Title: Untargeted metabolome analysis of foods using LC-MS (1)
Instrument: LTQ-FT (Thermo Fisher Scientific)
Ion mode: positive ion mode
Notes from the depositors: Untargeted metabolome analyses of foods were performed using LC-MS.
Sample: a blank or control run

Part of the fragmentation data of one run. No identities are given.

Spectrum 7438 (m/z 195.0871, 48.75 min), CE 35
strong (>30%): 138.028
medium (5-30%): 88.911 153.810
weak (<5%): 133.135 151.122

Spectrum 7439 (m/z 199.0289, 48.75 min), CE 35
strong (>30%): 157.812 181.164
medium (5-30%): 82.941 97.008 111.012 135.132 178.069
weak (<5%): 81.061 93.064 122.107 122.939 128.011 180.177

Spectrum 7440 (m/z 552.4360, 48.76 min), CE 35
strong (>30%): 329.058 354.683 378.215 379.227 495.152 533.906 534.890 543.361
medium (5-30%): 390.927 483.448 505.816

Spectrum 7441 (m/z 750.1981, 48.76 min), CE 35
strong (>30%): 654.253 688.897 695.656 719.604 731.695 734.770
medium (5-30%): 356.110 704.974 733.450

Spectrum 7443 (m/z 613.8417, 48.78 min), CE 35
strong (>30%): 596.331 604.963
medium (5-30%): 323.394 325.294 356.993 446.752 519.021 557.020 560.005 572.992 577.836 588.811 590.321 595.576 597.189

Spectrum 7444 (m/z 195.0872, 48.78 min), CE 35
strong (>30%): 137.925
medium (5-30%): 153.834 176.950
weak (<5%): 89.014

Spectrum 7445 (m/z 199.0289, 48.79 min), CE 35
strong (>30%): 157.945 181.058
medium (5-30%): 68.885 82.880 86.077 96.981 107.025 110.941 121.062 163.180
weak (<5%): 78.967 92.997 95.051 97.951 124.994 138.993 141.186 155.088 180.088 186.965

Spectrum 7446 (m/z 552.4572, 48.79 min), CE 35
strong (>30%): 332.807 386.936 425.162 442.129 483.085 506.110 525.881 529.779 534.124 535.229
medium (5-30%): 332.173 354.096 435.443 480.927 497.203 498.200 507.151 514.169 516.075 528.349

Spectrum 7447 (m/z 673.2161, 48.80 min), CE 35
strong (>30%): 558.997 655.067 665.193
medium (5-30%): 575.144

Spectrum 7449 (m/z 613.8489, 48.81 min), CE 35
strong (>30%): 548.071 567.212 572.930

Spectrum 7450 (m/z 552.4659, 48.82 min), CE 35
strong (>30%): 510.852 534.269 535.603
medium (5-30%): 183.840 286.082

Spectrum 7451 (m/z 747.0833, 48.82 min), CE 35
strong (>30%): 450.950 606.162 657.486 713.615 728.880
medium (5-30%): 595.398 679.555

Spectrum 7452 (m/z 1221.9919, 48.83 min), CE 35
strong (>30%): 990.037 1090.017
medium (5-30%): 778.051 866.295 878.097 879.230 890.135 891.083 977.898 979.036 1070.538 1108.127
weak (<5%): 600.480 876.232 917.071 971.161 991.266 1091.083 1094.490

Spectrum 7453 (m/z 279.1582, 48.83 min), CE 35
strong (>30%): 261.249
medium (5-30%): 148.981 166.806 172.808 221.185 233.021

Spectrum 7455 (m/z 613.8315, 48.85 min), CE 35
strong (>30%): 484.166 523.996 552.764 595.247 604.166 605.222
medium (5-30%): 270.238 291.840 415.139 425.362 567.999 596.419

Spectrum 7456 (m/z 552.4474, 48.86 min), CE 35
strong (>30%): 314.290 505.992 511.046 516.083 534.261 535.099 536.683 542.753 548.380
medium (5-30%): 361.973

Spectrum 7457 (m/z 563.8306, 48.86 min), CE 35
strong (>30%): 517.856 540.220
medium (5-30%): 466.416 536.115 546.285

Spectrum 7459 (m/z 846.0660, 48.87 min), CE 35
strong (>30%): 753.906 766.388 806.093
medium (5-30%): 278.820 542.168 793.334

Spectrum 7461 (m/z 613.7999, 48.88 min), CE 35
strong (>30%): 377.105 483.432 564.008 595.139
medium (5-30%): 410.690 451.163 521.206 527.176 569.250 585.671

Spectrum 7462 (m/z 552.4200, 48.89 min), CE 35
strong (>30%): 344.089 400.759 413.075 502.787 509.397 529.996 534.327 535.456
medium (5-30%): 305.138 313.027 367.058 415.402 473.391 496.893 505.683 506.286 508.477 519.900 533.615 543.351

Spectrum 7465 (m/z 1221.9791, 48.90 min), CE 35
strong (>30%): 978.134 990.045 1090.032
medium (5-30%): 443.070 765.787 846.121 878.038 890.104 990.987 1090.981
weak (<5%): 778.315 878.692 891.255 970.323 999.004

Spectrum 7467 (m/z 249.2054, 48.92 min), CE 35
strong (>30%): 114.938 173.060
medium (5-30%): 116.888 174.913
weak (<5%): 101.014 133.164 190.917 208.059 231.239

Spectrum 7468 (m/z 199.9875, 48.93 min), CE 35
strong (>30%): 158.938
weak (<5%): 182.066

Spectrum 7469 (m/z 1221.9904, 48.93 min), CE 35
strong (>30%): 978.067 1089.965
medium (5-30%): 438.739 866.636 878.015 879.115 890.215 897.912 958.157 969.947 979.186 990.188 991.233 1091.192
weak (<5%): 376.070 514.111 667.042 767.031 1176.715

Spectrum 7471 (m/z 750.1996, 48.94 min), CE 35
strong (>30%): 594.825 714.215 746.490
medium (5-30%): 222.921 401.386 468.684 591.805 637.383 679.428 730.042

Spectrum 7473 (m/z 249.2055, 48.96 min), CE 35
strong (>30%): 172.865
medium (5-30%): 230.929
weak (<5%): 158.997

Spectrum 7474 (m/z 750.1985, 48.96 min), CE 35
strong (>30%): 708.054 732.076 732.843
medium (5-30%): 318.802 694.756

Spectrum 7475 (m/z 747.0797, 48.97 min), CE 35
strong (>30%): 715.510
medium (5-30%): 579.692

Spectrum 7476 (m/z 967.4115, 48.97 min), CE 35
strong (>30%): 679.017

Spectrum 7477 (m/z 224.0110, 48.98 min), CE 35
strong (>30%): 182.838 207.095
medium (5-30%): 165.851 200.799
weak (<5%): 178.017 193.094 207.819
